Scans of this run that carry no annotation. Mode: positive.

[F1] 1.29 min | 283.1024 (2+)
53.7726: 1,
73.0465: 1,
86.0962: 5,
89.0595: 3,
91.0572: 2,
93.1147: 1,
104.1068: 24,
104.9924: 1,
120.7720: 1,
133.0858: 2,
144.4043: 1,
179.6317: 1,
223.1055: 2,
224.0281: 60,
260.9587: 1,
267.0182: 2,
268.9962: 4,
283.1021: 13,
285.0277: 23,
301.0584: 100,
301.4769: 1

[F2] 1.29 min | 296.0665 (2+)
55.6730: 3,
57.1460: 3,
74.6565: 4,
84.5397: 3,
86.0962: 18,
87.8852: 4,
104.1067: 100,
104.8375: 4,
111.3518: 4,
115.6205: 4,
143.8295: 5,
145.1863: 4,
150.6253: 4,
162.4911: 4,
168.9639: 9,
175.6728: 4,
183.9809: 6,
192.7879: 6,
214.0056: 13,
236.9926: 34,
253.9866: 4,
286.2383: 5,
293.6357: 4,
296.0661: 26

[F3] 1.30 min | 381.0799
73.9182: 14,
78.0799: 14,
97.9742: 13,
110.9630: 16,
111.8979: 13,
168.9635: 39,
176.0657: 31,
228.0363: 29,
261.1311: 42,
278.1567: 24,
321.1631: 100,
381.0765: 28

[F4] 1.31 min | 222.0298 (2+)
51.2724: 4,
84.0806: 6,
86.0962: 82,
91.0540: 12,
108.4260: 4,
111.7366: 5,
130.0856: 6,
138.6731: 5,
162.9553: 95,
162.9954: 5,
164.6954: 6,
174.4815: 5,
222.0287: 100,
234.2398: 5,
240.0941: 8

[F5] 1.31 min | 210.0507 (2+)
70.0650: 1,
88.0754: 1,
88.2962: 1,
101.8701: 1,
106.0862: 3,
117.9873: 1,
118.0861: 1,
146.0184: 2,
210.0497: 100,
224.6417: 1

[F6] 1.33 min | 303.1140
62.0140: 10,
62.9818: 3,
73.0467: 1,
77.0328: 3,
102.0452: 4,
106.0309: 1,
136.0615: 100,
150.0483: 6,
168.0592: 4,
220.9699: 2,
303.1120: 7

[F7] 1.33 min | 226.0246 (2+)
53.2862: 7,
61.8024: 8,
64.0907: 7,
64.6884: 8,
81.3397: 8,
88.0113: 9,
91.0540: 24,
100.0531: 10,
226.0235: 64,
228.0404: 100,
230.0202: 18

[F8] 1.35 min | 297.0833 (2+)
73.0467: 2,
91.0572: 4,
225.0422: 3,
265.0184: 1,
266.9986: 4,
281.0502: 11,
283.0298: 19,
299.0610: 100

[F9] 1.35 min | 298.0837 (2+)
61.0106: 2,
73.0467: 2,
91.0574: 1,
97.0283: 1,
136.0616: 27,
145.0313: 1,
163.0417: 1,
226.0431: 3,
266.0198: 2,
268.0004: 4,
282.0512: 9,
283.0298: 2,
284.0301: 19,
300.0616: 100

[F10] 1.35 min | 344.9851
64.8966: 2,
104.9921: 100,
180.9552: 3,
180.9784: 3,
262.9809: 30,
272.0091: 2

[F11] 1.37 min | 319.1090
74.9839: 3,
89.8649: 3,
102.0450: 65,
121.0644: 3,
136.0616: 100,
148.0323: 4,
165.0599: 8,
180.0788: 5,
272.7371: 3,
301.0975: 6,
319.1068: 13

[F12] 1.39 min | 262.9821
62.9818: 1,
64.9773: 2,
104.9921: 100,
124.8522: 1

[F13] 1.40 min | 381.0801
51.0183: 66,
64.9773: 87,
174.9552: 73,
182.0505: 71,
321.1639: 84,
381.0776: 100

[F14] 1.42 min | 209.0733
51.4991: 2,
57.2637: 2,
64.9772: 6,
67.3269: 2,
70.0650: 5,
75.8710: 2,
87.2408: 2,
107.5480: 2,
170.3179: 2,
193.5957: 2,
209.0725: 100

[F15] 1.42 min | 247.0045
51.0245: 2,
57.0700: 3,
64.9772: 5,
82.9449: 4,
85.0288: 2,
104.9921: 100,
107.0819: 2,
164.9783: 7,
188.1860: 2,
190.8511: 2,
219.2549: 2,
223.0116: 2

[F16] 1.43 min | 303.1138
62.0141: 5,
62.9818: 15,
63.9143: 1,
77.0328: 4,
102.0452: 4,
104.9924: 1,
106.0308: 2,
136.0615: 100,
150.0483: 7,
168.0587: 2,
220.9703: 14,
303.1124: 7

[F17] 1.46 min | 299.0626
52.0717: 4,
73.0467: 6,
80.9478: 6,
91.0572: 11,
91.9918: 5,
93.0541: 5,
104.1067: 9,
110.0358: 4,
227.0401: 7,
268.9973: 10,
283.0488: 34,
285.0275: 100,
299.0608: 38

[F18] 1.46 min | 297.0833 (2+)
73.0467: 2,
91.0572: 3,
225.0425: 3,
265.0185: 1,
266.9983: 3,
281.0501: 9,
283.0297: 20,
299.0610: 100

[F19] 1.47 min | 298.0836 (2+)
91.0573: 3,
136.0616: 4,
226.0426: 2,
266.0184: 2,
267.9982: 4,
282.0503: 11,
283.0306: 2,
284.0302: 18,
300.0616: 100

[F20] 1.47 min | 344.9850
61.0454: 2,
64.9775: 2,
67.9730: 2,
104.8574: 2,
104.9920: 100,
180.9550: 3,
180.9780: 3,
204.0970: 2,
262.9809: 25

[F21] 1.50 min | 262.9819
104.9922: 100,
205.4757: 1,
214.7027: 1

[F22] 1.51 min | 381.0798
64.9774: 100,
91.9986: 48,
215.1708: 50,
269.2304: 56,
280.3304: 46,
381.0770: 89

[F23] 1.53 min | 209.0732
64.9773: 7,
67.0857: 2,
70.0653: 2,
92.9128: 2,
171.0046: 2,
176.2172: 2,
209.0725: 100

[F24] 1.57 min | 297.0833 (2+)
73.0466: 2,
91.0571: 3,
225.0427: 2,
265.0192: 2,
266.9984: 4,
281.0501: 9,
283.0298: 19,
299.0609: 100

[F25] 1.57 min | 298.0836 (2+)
73.0466: 1,
91.0573: 2,
226.0428: 2,
266.0190: 1,
267.9990: 3,
282.0515: 9,
284.0302: 19,
300.0615: 100

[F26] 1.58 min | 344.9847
104.9921: 100,
128.9525: 3,
180.9558: 6,
180.9780: 3,
198.9890: 4,
220.9691: 4,
247.0505: 3,
262.9809: 35,
278.0068: 3,
342.7635: 4

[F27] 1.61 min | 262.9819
54.4922: 1,
56.1543: 1,
62.9817: 2,
77.0580: 2,
88.8035: 2,
104.9921: 100,
150.3986: 2,
215.3215: 2

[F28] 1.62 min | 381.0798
64.9773: 100,
103.0859: 47,
114.0804: 43,
187.0147: 47,
381.0786: 49

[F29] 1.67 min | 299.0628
73.0469: 5,
91.0571: 13,
98.9834: 6,
227.0388: 10,
267.0182: 10,
268.9958: 20,
283.0485: 52,
284.0292: 6,
285.0270: 100,
299.0603: 50

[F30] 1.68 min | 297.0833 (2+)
73.0467: 2,
91.0572: 3,
225.0423: 3,
265.0190: 1,
266.9985: 3,
281.0501: 9,
283.0298: 18,
299.0610: 100

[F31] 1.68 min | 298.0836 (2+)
73.0466: 2,
91.0572: 3,
226.0424: 2,
267.9969: 4,
282.0507: 9,
283.0306: 1,
284.0302: 19,
300.0615: 100

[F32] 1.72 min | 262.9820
64.9771: 2,
91.9976: 2,
104.9921: 100,
215.1231: 2

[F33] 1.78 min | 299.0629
73.0469: 9,
91.0574: 10,
225.0436: 5,
227.0400: 7,
250.8172: 5,
267.0175: 8,
268.9960: 20,
281.0519: 8,
283.0488: 43,
285.0276: 100,
299.0609: 32

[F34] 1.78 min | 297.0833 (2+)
73.0467: 2,
91.0573: 3,
225.0426: 2,
265.0190: 2,
266.9981: 3,
281.0502: 10,
283.0298: 20,
299.0609: 100

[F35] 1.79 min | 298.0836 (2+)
73.0467: 2,
91.0573: 2,
214.9398: 1,
226.0427: 2,
266.0183: 1,
267.9977: 4,
282.0508: 9,
283.0280: 1,
284.0299: 18,
300.0616: 100

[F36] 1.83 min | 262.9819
53.9412: 2,
61.0621: 2,
104.9920: 100,
178.0749: 2,
258.1881: 2

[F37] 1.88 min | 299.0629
73.0469: 7,
76.9447: 4,
91.0572: 13,
227.0396: 5,
268.9959: 17,
283.0486: 39,
285.0271: 100,
299.0610: 44

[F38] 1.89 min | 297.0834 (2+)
73.0467: 2,
91.0572: 3,
225.0420: 2,
265.0187: 2,
266.9985: 3,
281.0503: 9,
283.0297: 18,
299.0609: 100

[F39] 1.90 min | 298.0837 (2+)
73.0467: 1,
91.0572: 2,
225.0405: 1,
226.0427: 2,
266.0196: 2,
267.9982: 4,
282.0503: 10,
283.0290: 2,
284.0303: 18,
300.0614: 100

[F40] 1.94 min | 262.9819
64.9775: 2,
78.9040: 2,
79.9248: 2,
95.0918: 2,
104.9921: 100,
192.1372: 2,
239.2587: 2

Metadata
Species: Homo sapiens
Mass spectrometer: Thermo Q Exactive Orbitrap
Time: 24 hours
Material: lung cancer cells
Strain: A549
Method: reversed phase C18, positive mode
Genotype: wild type
Sample: treatment: 10pc FBS and [U-13C6] glucose
Title: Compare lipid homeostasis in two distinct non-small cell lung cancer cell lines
